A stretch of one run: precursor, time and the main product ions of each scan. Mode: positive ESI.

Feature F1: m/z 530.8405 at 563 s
226.955 ... 100
158.967 ... 43
90.983 ... 36
184.889 ... 9
528.393 ... 8
137.027 ... 8
190.902 ... 8
416.888 ... 7
161.024 ... 7
293.172 ... 7
326.958 ... 7
101.064 ... 6
226.918 ... 6
265.264 ... 6
287.147 ... 6
216.924 ... 6
200.953 ... 6
295.091 ... 5

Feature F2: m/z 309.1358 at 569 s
309.133 ... 100
240.975 ... 13
119.093 ... 9
307.109 ... 9
240.901 ... 8
117.093 ... 8
253.110 ... 8
175.039 ... 7
216.102 ... 7
128.960 ... 7
307.184 ... 6

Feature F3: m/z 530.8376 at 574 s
226.956 ... 100
158.970 ... 40
90.984 ... 25
527.421 ... 8
227.955 ... 7
362.940 ... 6
365.023 ... 6
512.169 ... 6
528.155 ... 6
528.407 ... 6
226.896 ... 5
248.928 ... 5
346.989 ... 5
511.123 ... 5
295.941 ... 5
394.992 ... 5
528.454 ... 5
190.911 ... 4

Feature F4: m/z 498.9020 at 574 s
226.954 ... 100
158.969 ... 48
362.929 ... 14
90.983 ... 12
285.816 ... 10
87.987 ... 9
227.955 ... 8
82.941 ... 8
387.047 ... 7
190.926 ... 6
139.078 ... 6
184.896 ... 6
495.561 ... 6
153.102 ... 6
168.116 ... 6
328.866 ... 5
361.211 ... 5
497.325 ... 5

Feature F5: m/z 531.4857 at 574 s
531.485 ... 100
226.956 ... 86
158.969 ... 22
294.941 ... 7
90.984 ... 6
491.005 ... 5
227.963 ... 5
362.933 ... 4
135.007 ... 4
464.989 ... 4
226.903 ... 3
368.018 ... 3
219.219 ... 3
489.810 ... 3
365.093 ... 3

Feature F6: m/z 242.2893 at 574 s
242.289 ... 100
107.972 ... 14
152.969 ... 3
211.882 ... 3
219.850 ... 3
80.953 ... 3
156.994 ... 3
133.979 ... 3
174.106 ... 3

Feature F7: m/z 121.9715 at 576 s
121.972 ... 100
80.057 ... 8
83.068 ... 7
106.073 ... 7

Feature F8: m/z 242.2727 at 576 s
204.075 ... 100
113.140 ... 65
205.160 ... 52
159.080 ... 48
203.117 ... 48
184.894 ... 37

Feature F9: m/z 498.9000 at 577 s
226.954 ... 100
158.970 ... 47
90.984 ... 37
184.894 ... 30
362.932 ... 14
294.940 ... 11
227.891 ... 10
294.009 ... 9
101.073 ... 8
244.027 ... 7
326.874 ... 7
163.004 ... 6
229.973 ... 6
286.817 ... 6
225.010 ... 5
269.090 ... 5
388.852 ... 5
175.956 ... 5

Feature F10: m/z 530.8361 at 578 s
226.954 ... 100
158.967 ... 18
90.984 ... 15
530.842 ... 4

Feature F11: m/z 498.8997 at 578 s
226.956 ... 100
158.968 ... 55
90.982 ... 26
184.895 ... 12
80.960 ... 11
419.008 ... 10
294.937 ... 10
362.928 ... 10
284.821 ... 8
456.865 ... 8
91.981 ... 7
168.963 ... 5
227.955 ... 5
260.007 ... 5
101.074 ... 5
234.016 ... 5
170.036 ... 5
431.001 ... 5

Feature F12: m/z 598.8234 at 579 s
226.954 ... 100
158.969 ... 46
362.929 ... 40
90.984 ... 23
200.956 ... 13
430.910 ... 12
184.891 ... 11
294.947 ... 10
139.057 ... 9
368.944 ... 8
300.894 ... 8
594.500 ... 8
399.226 ... 8
258.962 ... 7
457.354 ... 7
465.221 ... 7
572.157 ... 7
330.098 ... 7

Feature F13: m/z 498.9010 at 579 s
226.954 ... 100
158.970 ... 62
90.985 ... 33
294.946 ... 12
362.922 ... 11
159.973 ... 9
430.911 ... 9
132.989 ... 7
226.926 ... 7
233.020 ... 7
496.314 ... 6
252.886 ... 6
432.936 ... 6
190.906 ... 5
250.878 ... 5
147.918 ... 4
168.984 ... 4
178.899 ... 4

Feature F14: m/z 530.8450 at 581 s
226.955 ... 100
90.983 ... 36
158.969 ... 23
209.910 ... 7
331.046 ... 7
184.896 ... 6
528.161 ... 6
336.924 ... 6
362.922 ... 6
157.118 ... 5
227.966 ... 5
508.352 ... 5
190.927 ... 5
391.030 ... 5
529.164 ... 5
227.916 ... 4
324.973 ... 4
326.940 ... 4

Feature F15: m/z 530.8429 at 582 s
226.954 ... 100
90.984 ... 21
158.969 ... 17
362.919 ... 10
466.948 ... 4
507.352 ... 4
190.905 ... 4
200.959 ... 4
161.995 ... 3
392.982 ... 3
227.965 ... 3
216.929 ... 3
349.031 ... 3

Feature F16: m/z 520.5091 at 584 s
264.270 ... 100
265.275 ... 35
252.272 ... 22
518.442 ... 13
226.953 ... 13
517.334 ... 13
282.266 ... 12
283.288 ... 11
190.908 ... 10
224.237 ... 8
518.326 ... 8
121.109 ... 7
217.924 ... 7
82.953 ... 7
336.987 ... 7
90.982 ... 7
148.988 ... 6
158.971 ... 6

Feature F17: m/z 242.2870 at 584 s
242.286 ... 100
107.975 ... 13
85.109 ... 11
140.087 ... 8
184.052 ... 8
97.108 ... 7
90.982 ... 7
106.958 ... 6
157.025 ... 5
196.981 ... 5

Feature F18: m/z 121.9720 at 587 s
121.972 ... 100
92.057 ... 6
103.974 ... 5

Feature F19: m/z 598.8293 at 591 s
226.955 ... 100
362.928 ... 28
158.965 ... 22
90.984 ... 21
294.944 ... 12
132.997 ... 8
184.891 ... 7
268.306 ... 7
226.855 ... 6
430.905 ... 6
448.848 ... 6
293.175 ... 6
336.920 ... 6
243.054 ... 6
363.935 ... 5
522.196 ... 5
80.954 ... 5
87.050 ... 5

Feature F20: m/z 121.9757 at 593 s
121.973 ... 100
122.102 ... 12
122.065 ... 12
120.951 ... 4

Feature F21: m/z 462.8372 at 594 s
226.955 ... 100
90.984 ... 96
158.968 ... 71
228.958 ... 11
460.998 ... 6
326.873 ... 6
275.050 ... 5
310.138 ... 5
159.973 ... 5
227.963 ... 5
294.945 ... 5
295.092 ... 5
120.993 ... 5
124.092 ... 5
260.058 ... 5
271.096 ... 5
326.993 ... 5
329.156 ... 4

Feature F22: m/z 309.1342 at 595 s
309.133 ... 100
179.069 ... 10
240.966 ... 10
239.074 ... 9
279.084 ... 9
208.201 ... 8
95.053 ... 8
195.061 ... 8
195.977 ... 7
241.013 ... 7
307.182 ... 7
175.140 ... 6
172.979 ... 6
90.975 ... 6
270.292 ... 5

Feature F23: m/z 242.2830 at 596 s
85.109 ... 100
184.113 ... 37
160.085 ... 28
172.093 ... 26
151.995 ... 25
106.956 ... 23
108.993 ... 23
175.039 ... 23
90.982 ... 20

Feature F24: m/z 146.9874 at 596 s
123.970 ... 100
146.986 ... 40
133.965 ... 17
121.974 ... 6
124.972 ... 4
123.941 ... 4

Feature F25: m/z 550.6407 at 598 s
298.348 ... 100
296.340 ... 35
481.223 ... 27
216.928 ... 25
369.980 ... 22
226.955 ... 21
391.232 ... 20
226.919 ... 20
414.887 ... 20
474.767 ... 20
548.334 ... 19
159.125 ... 18
258.957 ... 18
297.966 ... 18
419.986 ... 18
509.007 ... 17
296.292 ... 17
313.074 ... 16

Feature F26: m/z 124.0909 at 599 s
124.093 ... 100
83.068 ... 2
116.974 ... 1
84.064 ... 1

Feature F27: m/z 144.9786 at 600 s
121.972 ... 100
131.969 ... 10
123.969 ... 3
122.971 ... 3

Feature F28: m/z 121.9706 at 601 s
121.970 ... 100
93.052 ... 5

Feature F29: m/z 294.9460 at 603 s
90.983 ... 100
158.970 ... 85
226.955 ... 71
159.969 ... 6
149.026 ... 4
248.974 ... 4
180.080 ... 4
182.915 ... 4
91.991 ... 3
266.981 ... 3
193.088 ... 3
293.207 ... 3

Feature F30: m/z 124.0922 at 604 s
124.093 ... 100
89.975 ... 2
75.027 ... 1
107.057 ... 1

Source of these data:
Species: Homo sapiens
Instrument: impact
Study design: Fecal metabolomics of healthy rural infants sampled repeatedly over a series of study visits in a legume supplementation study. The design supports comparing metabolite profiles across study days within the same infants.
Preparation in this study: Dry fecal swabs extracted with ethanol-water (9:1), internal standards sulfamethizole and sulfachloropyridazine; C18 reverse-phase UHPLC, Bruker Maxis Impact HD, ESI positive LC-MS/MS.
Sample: method: C18 reverse phase, ESI positive, Maxis Impact HD; extract: ethanol-water (9:1); clinical group: healthy; material: feces; time: day 18
Data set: Malawi Legume Study
Accession: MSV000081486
